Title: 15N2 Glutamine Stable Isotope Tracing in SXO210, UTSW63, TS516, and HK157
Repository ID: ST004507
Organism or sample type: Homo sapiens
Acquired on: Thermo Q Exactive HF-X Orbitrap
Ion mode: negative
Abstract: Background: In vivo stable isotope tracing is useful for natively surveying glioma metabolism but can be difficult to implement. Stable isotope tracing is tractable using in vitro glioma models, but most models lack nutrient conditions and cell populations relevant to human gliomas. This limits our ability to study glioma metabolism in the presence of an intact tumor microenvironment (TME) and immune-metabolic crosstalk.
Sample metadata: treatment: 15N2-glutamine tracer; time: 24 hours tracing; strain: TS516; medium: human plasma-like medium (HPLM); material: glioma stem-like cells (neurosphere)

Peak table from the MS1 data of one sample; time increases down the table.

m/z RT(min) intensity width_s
482.102 9.23 5.4e4 6
291.174 9.23 5.2e4 10
241.217 9.23 4.9e4 69
334.850 9.23 4.4e4 8
421.066 9.23 4.3e4 9
140.917 9.25 2.2e5 9
116.035 9.25 2.1e5 11
122.907 9.25 1.1e5 11
315.960 9.25 7.1e4 16
278.861 9.25 4.1e4 6
96.972 9.25 4.1e4 12
380.869 9.25 3.9e4 21
303.003 9.27 1.8e5 11
154.928 9.27 8.1e4 22
332.974 9.27 7.3e4 18
294.905 9.27 5.9e4 21
376.843 9.27 4.2e4 20
350.102 9.29 2.5e5 9
333.971 9.29 2.1e5 27
208.065 9.29 1.1e5 34
360.869 9.29 5.1e4 25
238.910 9.29 4.5e4 16
307.073 9.29 4.5e4 28
360.010 9.29 4.4e4 18
132.946 9.29 4.2e4 12
282.033 9.29 4.1e4 56
435.119 9.31 2.6e5 9
282.957 9.31 1.4e5 37
276.866 9.31 5.7e4 25
119.059 9.31 4.8e4 51
124.999 9.33 7.1e5 39
225.018 9.33 9.2e4 11
276.949 9.33 8.6e4 27
396.908 9.33 4.7e4 32
200.954 9.34 7.5e4 25
241.012 9.34 6.1e4 7
260.892 9.34 4.1e4 26
103.003 9.36 3.1e5 11
228.984 9.36 2.5e5 11
335.047 9.36 1.5e5 11
